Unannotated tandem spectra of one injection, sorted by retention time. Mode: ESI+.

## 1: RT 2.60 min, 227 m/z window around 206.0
* mz 55.0546 intens 40
* mz 55.9348 intens 58
* mz 57.9352 intens 28
* mz 58.0655 intens 18
* mz 62.9293 intens 40
* mz 64.9275 intens 18
* mz 69.0337 intens 30
* mz 71.0493 intens 18
* mz 72.9373 intens 100
* mz 75.0465 intens 19
* mz 85.0353 intens 32
* mz 90.9530 intens 20
* mz 95.0536 intens 19
* mz 98.9789 intens 32
* mz 100.1156 intens 42
* mz 116.9861 intens 22
* mz 132.9585 intens 69
* mz 150.9691 intens 100

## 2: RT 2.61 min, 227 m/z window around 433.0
* mz 55.0546 intens 77
* mz 57.0703 intens 27
* mz 59.0607 intens 100
* mz 67.0545 intens 19
* mz 71.0857 intens 25
* mz 85.0353 intens 19
* mz 91.0596 intens 24
* mz 98.9877 intens 99
* mz 100.1157 intens 26
* mz 149.0236 intens 26
* mz 199.0581 intens 19
* mz 201.0737 intens 34
* mz 210.1492 intens 66
* mz 215.0975 intens 50
* mz 228.1599 intens 28
* mz 281.1081 intens 21
* mz 319.1005 intens 24
* mz 337.2128 intens 23

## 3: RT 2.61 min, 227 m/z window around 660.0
* mz 59.0607 intens 17
* mz 73.0469 intens 17
* mz 80.9553 intens 47
* mz 84.0877 intens 15
* mz 85.0353 intens 74
* mz 91.0627 intens 31
* mz 97.0319 intens 26
* mz 100.1158 intens 16
* mz 127.0390 intens 19
* mz 145.0498 intens 32
* mz 156.9546 intens 24
* mz 163.0605 intens 22
* mz 182.1538 intens 14
* mz 225.0434 intens 14
* mz 234.9910 intens 17
* mz 237.0795 intens 17
* mz 325.1133 intens 100
* mz 357.1397 intens 13

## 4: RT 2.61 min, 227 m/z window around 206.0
* mz 55.0546 intens 38
* mz 55.9348 intens 53
* mz 57.0339 intens 18
* mz 57.9351 intens 25
* mz 62.9293 intens 35
* mz 64.9275 intens 19
* mz 69.0337 intens 28
* mz 70.9580 intens 17
* mz 71.0493 intens 18
* mz 72.9372 intens 100
* mz 75.0464 intens 19
* mz 85.0353 intens 26
* mz 90.9530 intens 18
* mz 98.9788 intens 34
* mz 100.1156 intens 43
* mz 116.9861 intens 20
* mz 132.9584 intens 73
* mz 150.9690 intens 98

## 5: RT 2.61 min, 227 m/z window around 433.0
* mz 55.0546 intens 69
* mz 57.0702 intens 24
* mz 59.0607 intens 90
* mz 62.9293 intens 18
* mz 71.0857 intens 23
* mz 91.0595 intens 23
* mz 91.0627 intens 16
* mz 98.9877 intens 100
* mz 100.1156 intens 23
* mz 149.0236 intens 25
* mz 199.0580 intens 16
* mz 201.0736 intens 28
* mz 210.1492 intens 53
* mz 215.0975 intens 41
* mz 228.1597 intens 23
* mz 281.1081 intens 17
* mz 319.1002 intens 17
* mz 337.2125 intens 17

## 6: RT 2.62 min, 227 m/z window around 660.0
* mz 59.0607 intens 19
* mz 80.9553 intens 66
* mz 82.9525 intens 20
* mz 85.0353 intens 82
* mz 91.0627 intens 39
* mz 97.0320 intens 32
* mz 100.1156 intens 25
* mz 104.9936 intens 17
* mz 127.0391 intens 19
* mz 136.0621 intens 18
* mz 145.0497 intens 27
* mz 156.9545 intens 20
* mz 163.0602 intens 27
* mz 167.0555 intens 18
* mz 201.0734 intens 20
* mz 234.9904 intens 21
* mz 325.1133 intens 100
* mz 357.1395 intens 16

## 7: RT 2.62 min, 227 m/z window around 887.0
* mz 73.0469 intens 20
* mz 80.9554 intens 100
* mz 82.9525 intens 32
* mz 85.0353 intens 21
* mz 89.1136 intens 17
* mz 91.0627 intens 27
* mz 96.9252 intens 19
* mz 104.9936 intens 19
* mz 112.8959 intens 37
* mz 114.8935 intens 17
* mz 156.9546 intens 53
* mz 167.0558 intens 17
* mz 188.9022 intens 24
* mz 201.0739 intens 20
* mz 234.9902 intens 18
* mz 277.0008 intens 22
* mz 299.0616 intens 20
* mz 735.1655 intens 42

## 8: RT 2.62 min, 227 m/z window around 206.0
* mz 55.0546 intens 37
* mz 55.9348 intens 52
* mz 56.9652 intens 18
* mz 57.9352 intens 23
* mz 58.0655 intens 18
* mz 59.0607 intens 19
* mz 62.9293 intens 38
* mz 64.9275 intens 18
* mz 69.0337 intens 29
* mz 71.0493 intens 18
* mz 72.9373 intens 97
* mz 75.0465 intens 19
* mz 85.0353 intens 27
* mz 98.9789 intens 35
* mz 100.1156 intens 41
* mz 116.9861 intens 24
* mz 132.9585 intens 70
* mz 150.9691 intens 100

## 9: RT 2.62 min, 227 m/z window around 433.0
* mz 55.0547 intens 64
* mz 57.0703 intens 24
* mz 59.0607 intens 93
* mz 71.0857 intens 23
* mz 85.0353 intens 17
* mz 91.0596 intens 27
* mz 98.9878 intens 100
* mz 100.1157 intens 22
* mz 149.0236 intens 25
* mz 199.0582 intens 19
* mz 201.0737 intens 32
* mz 210.1493 intens 61
* mz 215.0976 intens 41
* mz 228.1599 intens 29
* mz 231.0844 intens 17
* mz 281.1082 intens 21
* mz 319.1005 intens 23
* mz 337.2128 intens 22

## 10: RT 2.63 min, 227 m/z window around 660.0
* mz 59.0608 intens 20
* mz 73.0471 intens 17
* mz 80.9554 intens 58
* mz 85.0353 intens 83
* mz 91.0626 intens 43
* mz 96.9254 intens 18
* mz 97.0320 intens 29
* mz 100.1157 intens 27
* mz 104.9937 intens 24
* mz 127.0394 intens 19
* mz 145.0500 intens 26
* mz 156.9545 intens 31
* mz 163.0604 intens 29
* mz 201.0738 intens 18
* mz 225.0434 intens 20
* mz 234.9906 intens 19
* mz 237.0798 intens 20
* mz 325.1133 intens 100

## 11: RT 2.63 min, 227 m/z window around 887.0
* mz 73.0470 intens 14
* mz 80.9554 intens 100
* mz 82.9526 intens 32
* mz 89.1136 intens 18
* mz 91.0629 intens 31
* mz 96.9254 intens 23
* mz 112.8960 intens 39
* mz 156.9547 intens 52
* mz 167.0560 intens 15
* mz 172.9286 intens 16
* mz 188.9023 intens 15
* mz 201.0741 intens 23
* mz 217.0480 intens 18
* mz 234.9907 intens 17
* mz 277.0013 intens 21
* mz 299.0629 intens 18
* mz 703.2278 intens 16
* mz 735.1657 intens 19

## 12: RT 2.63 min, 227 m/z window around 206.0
* mz 55.0546 intens 37
* mz 55.9348 intens 56
* mz 56.9651 intens 19
* mz 57.0339 intens 18
* mz 57.9352 intens 28
* mz 62.9293 intens 38
* mz 69.0337 intens 32
* mz 70.9580 intens 18
* mz 71.0493 intens 18
* mz 72.9372 intens 95
* mz 75.0465 intens 19
* mz 85.0353 intens 26
* mz 90.9530 intens 18
* mz 98.9789 intens 32
* mz 100.1156 intens 47
* mz 116.9861 intens 20
* mz 132.9584 intens 68
* mz 150.9691 intens 100

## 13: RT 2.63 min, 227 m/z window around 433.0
* mz 55.0546 intens 69
* mz 57.0703 intens 27
* mz 59.0607 intens 100
* mz 62.9294 intens 21
* mz 71.0857 intens 26
* mz 85.0353 intens 18
* mz 91.0596 intens 22
* mz 98.9877 intens 100
* mz 100.1157 intens 21
* mz 149.0237 intens 24
* mz 201.0737 intens 34
* mz 210.1493 intens 60
* mz 215.0976 intens 49
* mz 228.1599 intens 26
* mz 281.1081 intens 22
* mz 319.1003 intens 26
* mz 337.2126 intens 25
* mz 353.0930 intens 18

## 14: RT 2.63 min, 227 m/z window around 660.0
* mz 59.0608 intens 24
* mz 80.9554 intens 75
* mz 82.9525 intens 23
* mz 85.0353 intens 86
* mz 91.0627 intens 35
* mz 97.0320 intens 27
* mz 100.1157 intens 33
* mz 104.9938 intens 28
* mz 127.0393 intens 18
* mz 128.9536 intens 16
* mz 145.0497 intens 25
* mz 156.9544 intens 31
* mz 163.0603 intens 22
* mz 167.0556 intens 20
* mz 182.1545 intens 17
* mz 234.9903 intens 21
* mz 237.0800 intens 22
* mz 325.1133 intens 100

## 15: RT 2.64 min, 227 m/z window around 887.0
* mz 73.0470 intens 15
* mz 80.9553 intens 100
* mz 82.9526 intens 27
* mz 89.1137 intens 17
* mz 91.0628 intens 34
* mz 112.8957 intens 35
* mz 114.8934 intens 20
* mz 145.0499 intens 17
* mz 156.9546 intens 65
* mz 167.0560 intens 25
* mz 188.9025 intens 17
* mz 201.0737 intens 27
* mz 217.0474 intens 17
* mz 237.0800 intens 17
* mz 285.0102 intens 17
* mz 299.0622 intens 20
* mz 735.1644 intens 25
* mz 832.2434 intens 17

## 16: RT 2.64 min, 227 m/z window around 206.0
* mz 55.0546 intens 39
* mz 55.9348 intens 55
* mz 56.9652 intens 19
* mz 57.0339 intens 18
* mz 57.9352 intens 29
* mz 62.9293 intens 36
* mz 64.9275 intens 18
* mz 69.0337 intens 29
* mz 70.9580 intens 17
* mz 72.9373 intens 100
* mz 82.0727 intens 16
* mz 85.0353 intens 25
* mz 90.9530 intens 20
* mz 98.9789 intens 30
* mz 100.1156 intens 41
* mz 116.9861 intens 20
* mz 132.9584 intens 67
* mz 150.9691 intens 100

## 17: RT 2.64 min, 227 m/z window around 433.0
* mz 55.0546 intens 75
* mz 57.0703 intens 27
* mz 59.0607 intens 93
* mz 62.9294 intens 20
* mz 67.0545 intens 19
* mz 71.0857 intens 21
* mz 91.0596 intens 23
* mz 98.9877 intens 100
* mz 100.1157 intens 19
* mz 149.0237 intens 24
* mz 201.0737 intens 30
* mz 210.1493 intens 61
* mz 215.0975 intens 45
* mz 228.1599 intens 28
* mz 281.1083 intens 21
* mz 319.1005 intens 24
* mz 337.2126 intens 21
* mz 371.1035 intens 17

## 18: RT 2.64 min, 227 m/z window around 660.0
* mz 59.0607 intens 21
* mz 80.9553 intens 69
* mz 82.9525 intens 29
* mz 85.0353 intens 68
* mz 91.0627 intens 42
* mz 97.0319 intens 31
* mz 100.1157 intens 33
* mz 104.9938 intens 31
* mz 127.0391 intens 18
* mz 128.9537 intens 19
* mz 145.0496 intens 24
* mz 156.9544 intens 31
* mz 163.0604 intens 25
* mz 167.0557 intens 17
* mz 201.0737 intens 20
* mz 237.0795 intens 19
* mz 325.1135 intens 100
* mz 371.1021 intens 18

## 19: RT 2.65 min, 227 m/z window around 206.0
* mz 55.0546 intens 35
* mz 55.9348 intens 58
* mz 56.9651 intens 18
* mz 57.9351 intens 29
* mz 58.0655 intens 17
* mz 62.9293 intens 39
* mz 64.9275 intens 18
* mz 69.0337 intens 24
* mz 71.0493 intens 17
* mz 72.9372 intens 100
* mz 75.0464 intens 19
* mz 85.0353 intens 25
* mz 90.9530 intens 18
* mz 98.9789 intens 28
* mz 100.1156 intens 40
* mz 116.9861 intens 22
* mz 132.9584 intens 61
* mz 150.9690 intens 89

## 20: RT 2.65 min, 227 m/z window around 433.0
* mz 55.0546 intens 70
* mz 57.0703 intens 25
* mz 59.0607 intens 87
* mz 62.9293 intens 21
* mz 67.0545 intens 19
* mz 71.0857 intens 23
* mz 91.0595 intens 25
* mz 98.9877 intens 100
* mz 100.1157 intens 21
* mz 149.0236 intens 25
* mz 201.0737 intens 34
* mz 210.1492 intens 61
* mz 215.0975 intens 51
* mz 228.1599 intens 28
* mz 265.0249 intens 18
* mz 281.1081 intens 21
* mz 319.1004 intens 21
* mz 337.2127 intens 23

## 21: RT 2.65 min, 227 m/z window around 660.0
* mz 59.0607 intens 27
* mz 73.0469 intens 25
* mz 80.9554 intens 100
* mz 82.9525 intens 36
* mz 85.0353 intens 79
* mz 91.0626 intens 42
* mz 97.0320 intens 29
* mz 100.1156 intens 52
* mz 104.9937 intens 33
* mz 112.8959 intens 24
* mz 145.0498 intens 28
* mz 156.9546 intens 38
* mz 163.0604 intens 30
* mz 182.1543 intens 27
* mz 201.0738 intens 38
* mz 237.0795 intens 32
* mz 299.0629 intens 24
* mz 325.1130 intens 93

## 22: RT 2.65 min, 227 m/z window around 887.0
* mz 72.0809 intens 22
* mz 80.9553 intens 100
* mz 82.9525 intens 22
* mz 85.0353 intens 19
* mz 91.0628 intens 36
* mz 96.9251 intens 22
* mz 104.9937 intens 20
* mz 112.8959 intens 42
* mz 114.8932 intens 17
* mz 156.9546 intens 50
* mz 167.0559 intens 20
* mz 172.9285 intens 18
* mz 188.9023 intens 17
* mz 201.0736 intens 25
* mz 225.0432 intens 19
* mz 234.9913 intens 17
* mz 299.0623 intens 16
* mz 735.1634 intens 27

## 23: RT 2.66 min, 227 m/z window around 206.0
* mz 55.0546 intens 37
* mz 55.9348 intens 51
* mz 56.9652 intens 17
* mz 57.0339 intens 18
* mz 57.9352 intens 27
* mz 62.9293 intens 37
* mz 69.0337 intens 28
* mz 70.0653 intens 17
* mz 71.0493 intens 17
* mz 72.9373 intens 92
* mz 75.0465 intens 18
* mz 85.0353 intens 21
* mz 90.9530 intens 21
* mz 98.9789 intens 32
* mz 100.1157 intens 38
* mz 116.9861 intens 22
* mz 132.9585 intens 59
* mz 150.9691 intens 100

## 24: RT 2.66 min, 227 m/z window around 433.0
* mz 55.0546 intens 74
* mz 57.0703 intens 26
* mz 59.0607 intens 94
* mz 62.9293 intens 20
* mz 71.0857 intens 24
* mz 91.0596 intens 24
* mz 98.9877 intens 100
* mz 100.1157 intens 22
* mz 149.0237 intens 26
* mz 201.0737 intens 39
* mz 210.1493 intens 66
* mz 215.0975 intens 51
* mz 228.1599 intens 29
* mz 281.1081 intens 25
* mz 319.1003 intens 25
* mz 337.2125 intens 25
* mz 353.0928 intens 19
* mz 371.1035 intens 19

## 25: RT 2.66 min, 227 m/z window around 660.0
* mz 59.0607 intens 25
* mz 73.0469 intens 33
* mz 80.9553 intens 100
* mz 82.9525 intens 31
* mz 85.0354 intens 79
* mz 91.0627 intens 52
* mz 97.0319 intens 40
* mz 100.1156 intens 37
* mz 104.9936 intens 38
* mz 112.8960 intens 27
* mz 136.0621 intens 24
* mz 145.0497 intens 28
* mz 147.0030 intens 24
* mz 156.9546 intens 48
* mz 163.0605 intens 26
* mz 182.1545 intens 25
* mz 237.0794 intens 40
* mz 325.1132 intens 95

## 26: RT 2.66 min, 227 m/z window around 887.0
* mz 80.9553 intens 100
* mz 82.9526 intens 27
* mz 85.0353 intens 20
* mz 91.0627 intens 24
* mz 96.9252 intens 27
* mz 104.9936 intens 16
* mz 112.8959 intens 41
* mz 114.8933 intens 18
* mz 145.0497 intens 13
* mz 156.9545 intens 47
* mz 167.0556 intens 18
* mz 201.0737 intens 27
* mz 217.0477 intens 15
* mz 225.0434 intens 13
* mz 277.0015 intens 14
* mz 299.0619 intens 18
* mz 325.1139 intens 17
* mz 735.1635 intens 13

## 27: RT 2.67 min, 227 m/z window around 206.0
* mz 55.0546 intens 43
* mz 55.9348 intens 57
* mz 57.0339 intens 19
* mz 57.9351 intens 28
* mz 58.0655 intens 18
* mz 62.9293 intens 35
* mz 64.9275 intens 18
* mz 69.0337 intens 33
* mz 71.0493 intens 20
* mz 72.9372 intens 99
* mz 75.0465 intens 19
* mz 82.0727 intens 20
* mz 85.0353 intens 29
* mz 98.9789 intens 35
* mz 100.1156 intens 49
* mz 116.9861 intens 19
* mz 132.9585 intens 70
* mz 150.9691 intens 100

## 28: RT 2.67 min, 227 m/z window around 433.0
* mz 55.0546 intens 69
* mz 57.0703 intens 26
* mz 59.0607 intens 83
* mz 62.9293 intens 19
* mz 71.0857 intens 22
* mz 91.0596 intens 25
* mz 98.9877 intens 100
* mz 100.1156 intens 20
* mz 149.0236 intens 22
* mz 199.0580 intens 19
* mz 201.0737 intens 31
* mz 210.1492 intens 58
* mz 215.0975 intens 44
* mz 228.1598 intens 26
* mz 281.1081 intens 24
* mz 319.1003 intens 20
* mz 337.2124 intens 20
* mz 371.1034 intens 18

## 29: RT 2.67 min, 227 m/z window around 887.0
* mz 72.0809 intens 12
* mz 73.0469 intens 17
* mz 80.9554 intens 100
* mz 82.9525 intens 28
* mz 85.0353 intens 17
* mz 89.1134 intens 11
* mz 91.0627 intens 26
* mz 96.9252 intens 14
* mz 104.9937 intens 13
* mz 112.8959 intens 34
* mz 114.8930 intens 14
* mz 156.9545 intens 42
* mz 167.0559 intens 18
* mz 172.9284 intens 11
* mz 201.0738 intens 19
* mz 299.0623 intens 14
* mz 325.1134 intens 12
* mz 735.1653 intens 11

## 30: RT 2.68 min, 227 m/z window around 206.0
* mz 55.0546 intens 35
* mz 55.9348 intens 51
* mz 56.9651 intens 18
* mz 57.9351 intens 21
* mz 62.9293 intens 35
* mz 64.9275 intens 17
* mz 69.0337 intens 30
* mz 72.9372 intens 89
* mz 75.0464 intens 20
* mz 82.0727 intens 17
* mz 85.0353 intens 27
* mz 90.9530 intens 16
* mz 95.0536 intens 17
* mz 98.9789 intens 33
* mz 100.1156 intens 43
* mz 116.9861 intens 24
* mz 132.9584 intens 61
* mz 150.9690 intens 100

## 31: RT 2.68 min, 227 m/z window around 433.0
* mz 55.0546 intens 72
* mz 57.0702 intens 25
* mz 59.0607 intens 92
* mz 62.9293 intens 19
* mz 71.0857 intens 25
* mz 91.0596 intens 27
* mz 98.9877 intens 100
* mz 100.1156 intens 19
* mz 149.0236 intens 26
* mz 201.0736 intens 35
* mz 210.1492 intens 63
* mz 215.0975 intens 48
* mz 228.1598 intens 27
* mz 265.0247 intens 20
* mz 281.1080 intens 26
* mz 319.1003 intens 19
* mz 337.2126 intens 21
* mz 371.1032 intens 18

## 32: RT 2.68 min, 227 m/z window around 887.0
* mz 72.0810 intens 18
* mz 73.0470 intens 19
* mz 80.9554 intens 100
* mz 82.9525 intens 40
* mz 85.0354 intens 18
* mz 89.1136 intens 19
* mz 91.0628 intens 26
* mz 96.9254 intens 35
* mz 104.9937 intens 20
* mz 112.8959 intens 53
* mz 114.8936 intens 19
* mz 156.9546 intens 58
* mz 164.9208 intens 15
* mz 167.0556 intens 21
* mz 188.9025 intens 18
* mz 201.0739 intens 29
* mz 299.0623 intens 17
* mz 735.1633 intens 19

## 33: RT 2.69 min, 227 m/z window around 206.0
* mz 55.0546 intens 42
* mz 55.9348 intens 57
* mz 57.0339 intens 18
* mz 57.9352 intens 26
* mz 58.0655 intens 20
* mz 62.9293 intens 42
* mz 64.9275 intens 20
* mz 69.0337 intens 33
* mz 71.0493 intens 21
* mz 72.9372 intens 100
* mz 75.0464 intens 18
* mz 82.0727 intens 18
* mz 85.0353 intens 27
* mz 98.9789 intens 33
* mz 100.1156 intens 45
* mz 116.9861 intens 24
* mz 132.9584 intens 66
* mz 150.9691 intens 98

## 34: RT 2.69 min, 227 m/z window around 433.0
* mz 55.0546 intens 63
* mz 57.0702 intens 26
* mz 59.0607 intens 78
* mz 62.9293 intens 18
* mz 67.0545 intens 17
* mz 71.0857 intens 23
* mz 91.0596 intens 27
* mz 98.9877 intens 100
* mz 100.1156 intens 18
* mz 149.0236 intens 26
* mz 199.0580 intens 17
* mz 201.0736 intens 29
* mz 210.1492 intens 54
* mz 215.0974 intens 39
* mz 228.1597 intens 22
* mz 265.0247 intens 16
* mz 281.1081 intens 19
* mz 337.2126 intens 18

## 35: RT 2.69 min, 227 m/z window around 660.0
* mz 59.0607 intens 20
* mz 73.0470 intens 23
* mz 80.9553 intens 100
* mz 82.9526 intens 30
* mz 84.0877 intens 23
* mz 85.0353 intens 53
* mz 91.0626 intens 61
* mz 97.0320 intens 20
* mz 100.1157 intens 35
* mz 104.9937 intens 32
* mz 112.8959 intens 22
* mz 156.9548 intens 43
* mz 182.1539 intens 28
* mz 201.0735 intens 28
* mz 204.0871 intens 19
* mz 237.0794 intens 24
* mz 325.1135 intens 61
* mz 599.4009 intens 18

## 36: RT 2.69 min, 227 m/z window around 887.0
* mz 72.0810 intens 19
* mz 80.9554 intens 100
* mz 82.9524 intens 35
* mz 85.0353 intens 17
* mz 89.1135 intens 21
* mz 91.0627 intens 27
* mz 96.9253 intens 28
* mz 104.9937 intens 17
* mz 112.8957 intens 46
* mz 145.0498 intens 15
* mz 147.0032 intens 17
* mz 156.9544 intens 61
* mz 164.9211 intens 18
* mz 167.0557 intens 22
* mz 188.9026 intens 25
* mz 201.0737 intens 29
* mz 299.0626 intens 15
* mz 325.1133 intens 19

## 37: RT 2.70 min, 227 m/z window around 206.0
* mz 55.0546 intens 36
* mz 55.9348 intens 48
* mz 56.9652 intens 18
* mz 57.9351 intens 24
* mz 58.0655 intens 18
* mz 62.9293 intens 33
* mz 69.0337 intens 28
* mz 71.0493 intens 17
* mz 72.9373 intens 91
* mz 75.0465 intens 19
* mz 82.0727 intens 17
* mz 85.0353 intens 22
* mz 90.9530 intens 16
* mz 98.9789 intens 33
* mz 100.1156 intens 46
* mz 116.9861 intens 20
* mz 132.9584 intens 59
* mz 150.9691 intens 100

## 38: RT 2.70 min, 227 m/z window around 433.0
* mz 55.0546 intens 72
* mz 57.0703 intens 28
* mz 59.0607 intens 87
* mz 62.9293 intens 20
* mz 71.0857 intens 23
* mz 91.0596 intens 25
* mz 98.9877 intens 100
* mz 100.1156 intens 21
* mz 149.0237 intens 26
* mz 201.0737 intens 36
* mz 210.1492 intens 61
* mz 215.0975 intens 45
* mz 228.1598 intens 27
* mz 231.0843 intens 18
* mz 265.0248 intens 18
* mz 281.1082 intens 21
* mz 319.1004 intens 18
* mz 337.2126 intens 24

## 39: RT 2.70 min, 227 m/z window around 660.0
* mz 59.0607 intens 30
* mz 80.9554 intens 100
* mz 82.9526 intens 30
* mz 84.0877 intens 24
* mz 85.0353 intens 67
* mz 91.0627 intens 49
* mz 97.0319 intens 34
* mz 100.1156 intens 49
* mz 112.8959 intens 27
* mz 156.9547 intens 27
* mz 163.0604 intens 29
* mz 167.0560 intens 24
* mz 182.1545 intens 25
* mz 201.0739 intens 32
* mz 225.0436 intens 24
* mz 237.0793 intens 32
* mz 325.1136 intens 61
* mz 371.1020 intens 24

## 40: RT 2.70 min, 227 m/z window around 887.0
* mz 73.0470 intens 15
* mz 80.9554 intens 100
* mz 82.9525 intens 27
* mz 89.1135 intens 14
* mz 91.0628 intens 22
* mz 96.9252 intens 19
* mz 104.9936 intens 18
* mz 112.8958 intens 35
* mz 114.8933 intens 14
* mz 145.0498 intens 14
* mz 156.9545 intens 45
* mz 167.0556 intens 15
* mz 201.0739 intens 24
* mz 217.0474 intens 20
* mz 237.0793 intens 16
* mz 239.0954 intens 12
* mz 299.0624 intens 15
* mz 325.1136 intens 12

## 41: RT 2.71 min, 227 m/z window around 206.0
* mz 55.0546 intens 44
* mz 55.9348 intens 57
* mz 57.0339 intens 18
* mz 57.9352 intens 29
* mz 62.9293 intens 38
* mz 64.9275 intens 19
* mz 69.0337 intens 33
* mz 71.0493 intens 20
* mz 72.9373 intens 92
* mz 75.0465 intens 23
* mz 82.0727 intens 18
* mz 85.0353 intens 26
* mz 95.0536 intens 18
* mz 98.9789 intens 35
* mz 100.1156 intens 47
* mz 116.9861 intens 22
* mz 132.9585 intens 65
* mz 150.9691 intens 100

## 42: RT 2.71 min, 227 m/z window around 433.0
* mz 55.0546 intens 71
* mz 57.0703 intens 26
* mz 59.0607 intens 81
* mz 62.9293 intens 19
* mz 71.0857 intens 25
* mz 91.0595 intens 22
* mz 98.9877 intens 100
* mz 100.1156 intens 23
* mz 149.0237 intens 25
* mz 199.0580 intens 17
* mz 201.0737 intens 38
* mz 210.1492 intens 57
* mz 215.0974 intens 44
* mz 228.1599 intens 24
* mz 281.1079 intens 18
* mz 337.2126 intens 18
* mz 353.0929 intens 18
* mz 371.1034 intens 16

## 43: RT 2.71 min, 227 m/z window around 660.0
* mz 59.0608 intens 24
* mz 73.0470 intens 22
* mz 80.9553 intens 100
* mz 82.9526 intens 32
* mz 85.0353 intens 55
* mz 91.0628 intens 45
* mz 96.9253 intens 23
* mz 97.0320 intens 31
* mz 100.1156 intens 31
* mz 104.9938 intens 32
* mz 112.8959 intens 23
* mz 136.0619 intens 21
* mz 156.9545 intens 40
* mz 201.0737 intens 23
* mz 225.0436 intens 21
* mz 237.0794 intens 33
* mz 325.1131 intens 59
* mz 583.1848 intens 25

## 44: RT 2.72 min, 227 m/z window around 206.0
* mz 55.0546 intens 41
* mz 55.9348 intens 64
* mz 56.9651 intens 19
* mz 57.9351 intens 28
* mz 62.9293 intens 39
* mz 64.9275 intens 20
* mz 69.0337 intens 30
* mz 71.0493 intens 18
* mz 72.9372 intens 100
* mz 75.0465 intens 21
* mz 82.0727 intens 19
* mz 85.0353 intens 27
* mz 95.0536 intens 20
* mz 98.9788 intens 35
* mz 100.1156 intens 45
* mz 116.9861 intens 24
* mz 132.9584 intens 67
* mz 150.9690 intens 100

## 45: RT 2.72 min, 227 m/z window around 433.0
* mz 55.0546 intens 68
* mz 57.0703 intens 25
* mz 59.0607 intens 77
* mz 62.9293 intens 18
* mz 71.0857 intens 20
* mz 91.0595 intens 25
* mz 98.9877 intens 100
* mz 100.1157 intens 20
* mz 149.0236 intens 23
* mz 199.0580 intens 17
* mz 201.0736 intens 32
* mz 210.1492 intens 58
* mz 215.0975 intens 45
* mz 228.1598 intens 23
* mz 265.0247 intens 17
* mz 281.1081 intens 20
* mz 337.2125 intens 18
* mz 353.0928 intens 17

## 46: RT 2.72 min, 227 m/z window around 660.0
* mz 59.0608 intens 25
* mz 80.9553 intens 100
* mz 82.9525 intens 30
* mz 85.0353 intens 51
* mz 88.9843 intens 20
* mz 91.0626 intens 42
* mz 97.0318 intens 29
* mz 100.1157 intens 40
* mz 104.9937 intens 29
* mz 112.8960 intens 33
* mz 136.0620 intens 28
* mz 147.0032 intens 21
* mz 156.9545 intens 30
* mz 201.0737 intens 33
* mz 225.0435 intens 21
* mz 237.0801 intens 23
* mz 325.1133 intens 56
* mz 583.1847 intens 23

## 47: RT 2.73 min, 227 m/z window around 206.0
* mz 55.0546 intens 42
* mz 55.9348 intens 53
* mz 57.9351 intens 28
* mz 62.9293 intens 36
* mz 64.9275 intens 21
* mz 69.0337 intens 32
* mz 70.9580 intens 19
* mz 71.0493 intens 18
* mz 72.9372 intens 95
* mz 75.0465 intens 25
* mz 82.0727 intens 19
* mz 85.0353 intens 23
* mz 95.0536 intens 19
* mz 98.9789 intens 35
* mz 100.1156 intens 41
* mz 116.9861 intens 28
* mz 132.9584 intens 68
* mz 150.9690 intens 100

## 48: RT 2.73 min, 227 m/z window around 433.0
* mz 55.0546 intens 72
* mz 57.0703 intens 27
* mz 59.0607 intens 87
* mz 62.9293 intens 18
* mz 67.0545 intens 16
* mz 71.0857 intens 24
* mz 91.0596 intens 24
* mz 98.9877 intens 100
* mz 100.1156 intens 20
* mz 105.0713 intens 16
* mz 149.0236 intens 27
* mz 201.0736 intens 36
* mz 210.1492 intens 57
* mz 215.0975 intens 46
* mz 228.1599 intens 25
* mz 231.0843 intens 18
* mz 281.1081 intens 21
* mz 337.2128 intens 23

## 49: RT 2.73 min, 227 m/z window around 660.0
* mz 59.0608 intens 26
* mz 73.0470 intens 22
* mz 80.9553 intens 100
* mz 82.9527 intens 29
* mz 85.0353 intens 52
* mz 88.9844 intens 21
* mz 91.0627 intens 56
* mz 96.9254 intens 22
* mz 97.0320 intens 33
* mz 100.1157 intens 33
* mz 104.9937 intens 28
* mz 112.8960 intens 23
* mz 128.9539 intens 20
* mz 136.0622 intens 24
* mz 156.9546 intens 35
* mz 182.1544 intens 29
* mz 201.0742 intens 24
* mz 325.1131 intens 58

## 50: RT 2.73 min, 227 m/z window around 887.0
* mz 72.0809 intens 16
* mz 73.0470 intens 24
* mz 80.9554 intens 100
* mz 82.9525 intens 36
* mz 89.1137 intens 15
* mz 91.0626 intens 28
* mz 96.9252 intens 25
* mz 104.9936 intens 19
* mz 112.8958 intens 49
* mz 114.8932 intens 16
* mz 145.0499 intens 17
* mz 156.9546 intens 46
* mz 164.9208 intens 16
* mz 167.0555 intens 19
* mz 188.9025 intens 24
* mz 201.0740 intens 32
* mz 217.0476 intens 23
* mz 299.0622 intens 24

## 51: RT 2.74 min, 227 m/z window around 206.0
* mz 53.0390 intens 19
* mz 55.0546 intens 43
* mz 55.9348 intens 56
* mz 56.9651 intens 19
* mz 57.9352 intens 26
* mz 62.9293 intens 44
* mz 64.9275 intens 21
* mz 69.0337 intens 28
* mz 71.0493 intens 19
* mz 72.9372 intens 99
* mz 75.0465 intens 21
* mz 82.0727 intens 22
* mz 85.0353 intens 24
* mz 98.9789 intens 35
* mz 100.1156 intens 46
* mz 116.9861 intens 23
* mz 132.9585 intens 66
* mz 150.9691 intens 100

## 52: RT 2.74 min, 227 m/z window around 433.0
* mz 55.0546 intens 77
* mz 57.0702 intens 26
* mz 59.0607 intens 96
* mz 62.9293 intens 19
* mz 71.0857 intens 24
* mz 81.0774 intens 17
* mz 91.0594 intens 25
* mz 98.9877 intens 100
* mz 100.1156 intens 21
* mz 149.0235 intens 24
* mz 201.0735 intens 38
* mz 210.1492 intens 65
* mz 215.0974 intens 48
* mz 228.1597 intens 26
* mz 231.0842 intens 18
* mz 281.1080 intens 21
* mz 337.2125 intens 22
* mz 353.0927 intens 17

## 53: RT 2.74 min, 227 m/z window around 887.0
* mz 80.9554 intens 100
* mz 82.9525 intens 30
* mz 85.0352 intens 18
* mz 89.1136 intens 17
* mz 91.0627 intens 26
* mz 96.9252 intens 27
* mz 104.9936 intens 14
* mz 112.8959 intens 45
* mz 114.8931 intens 20
* mz 118.9719 intens 15
* mz 156.9545 intens 60
* mz 167.0560 intens 16
* mz 188.9029 intens 18
* mz 201.0735 intens 39
* mz 217.0480 intens 32
* mz 239.0952 intens 17
* mz 285.0104 intens 17
* mz 299.0623 intens 19

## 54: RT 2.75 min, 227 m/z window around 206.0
* mz 55.0546 intens 38
* mz 55.9348 intens 52
* mz 57.0338 intens 21
* mz 57.9352 intens 28
* mz 62.9293 intens 41
* mz 69.0337 intens 29
* mz 70.0653 intens 18
* mz 70.9580 intens 18
* mz 71.0493 intens 18
* mz 72.9372 intens 91
* mz 75.0465 intens 21
* mz 85.0353 intens 23
* mz 95.0536 intens 19
* mz 98.9789 intens 34
* mz 100.1156 intens 44
* mz 116.9861 intens 19
* mz 132.9584 intens 62
* mz 150.9691 intens 100

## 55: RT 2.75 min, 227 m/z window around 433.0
* mz 55.0546 intens 73
* mz 57.0702 intens 24
* mz 59.0607 intens 87
* mz 62.9293 intens 18
* mz 67.0545 intens 18
* mz 71.0857 intens 25
* mz 91.0595 intens 24
* mz 97.0319 intens 18
* mz 98.9877 intens 100
* mz 100.1156 intens 20
* mz 149.0236 intens 24
* mz 201.0736 intens 38
* mz 210.1491 intens 58
* mz 215.0975 intens 47
* mz 228.1598 intens 24
* mz 231.0842 intens 18
* mz 281.1080 intens 19
* mz 337.2126 intens 17

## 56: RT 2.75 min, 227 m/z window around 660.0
* mz 59.0607 intens 27
* mz 73.0469 intens 20
* mz 80.9554 intens 100
* mz 82.9525 intens 30
* mz 85.0354 intens 38
* mz 91.0627 intens 40
* mz 97.0318 intens 27
* mz 100.1157 intens 32
* mz 104.9936 intens 28
* mz 112.8958 intens 32
* mz 136.0620 intens 23
* mz 156.9545 intens 36
* mz 182.1546 intens 25
* mz 201.0737 intens 39
* mz 237.0795 intens 25
* mz 325.1131 intens 57
* mz 371.1020 intens 21
* mz 599.4017 intens 22

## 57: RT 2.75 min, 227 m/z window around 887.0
* mz 73.0469 intens 18
* mz 80.9553 intens 100
* mz 82.9525 intens 30
* mz 85.0352 intens 18
* mz 89.1136 intens 15
* mz 91.0628 intens 30
* mz 96.9252 intens 27
* mz 104.9936 intens 18
* mz 112.8959 intens 48
* mz 114.8931 intens 17
* mz 156.9544 intens 43
* mz 167.0558 intens 17
* mz 188.9023 intens 18
* mz 201.0735 intens 32
* mz 217.0474 intens 27
* mz 239.0953 intens 13
* mz 285.0102 intens 15
* mz 299.0622 intens 18

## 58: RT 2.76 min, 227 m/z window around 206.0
* mz 55.0546 intens 40
* mz 55.9348 intens 50
* mz 56.9652 intens 19
* mz 57.0339 intens 18
* mz 57.9352 intens 24
* mz 58.0655 intens 19
* mz 62.9293 intens 38
* mz 69.0337 intens 30
* mz 70.9580 intens 18
* mz 71.0493 intens 18
* mz 72.9373 intens 93
* mz 75.0465 intens 23
* mz 85.0353 intens 23
* mz 98.9789 intens 35
* mz 100.1156 intens 48
* mz 116.9861 intens 24
* mz 132.9584 intens 65
* mz 150.9691 intens 100

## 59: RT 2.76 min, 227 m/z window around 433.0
* mz 55.0546 intens 72
* mz 57.0703 intens 27
* mz 59.0607 intens 90
* mz 62.9293 intens 17
* mz 71.0857 intens 24
* mz 91.0595 intens 23
* mz 98.9877 intens 100
* mz 100.1156 intens 22
* mz 149.0236 intens 26
* mz 199.0581 intens 17
* mz 201.0737 intens 38
* mz 210.1492 intens 62
* mz 215.0975 intens 46
* mz 228.1597 intens 27
* mz 231.0844 intens 21
* mz 281.1080 intens 21
* mz 337.2127 intens 22
* mz 353.0930 intens 18

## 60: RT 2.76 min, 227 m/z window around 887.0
* mz 72.0810 intens 13
* mz 73.0470 intens 14
* mz 80.9554 intens 100
* mz 82.9525 intens 40
* mz 89.1136 intens 27
* mz 91.0628 intens 22
* mz 96.9253 intens 32
* mz 104.9938 intens 15
* mz 112.8960 intens 48
* mz 145.0500 intens 12
* mz 156.9547 intens 43
* mz 167.0557 intens 25
* mz 172.9290 intens 17
* mz 188.9030 intens 13
* mz 201.0736 intens 33
* mz 217.0479 intens 14
* mz 299.0631 intens 15
* mz 325.1129 intens 13

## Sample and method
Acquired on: Q Exactive HF-X
This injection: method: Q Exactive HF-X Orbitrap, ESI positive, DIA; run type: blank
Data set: MCOH LC-Orbitrap HRMS ESI+ POC Dataset
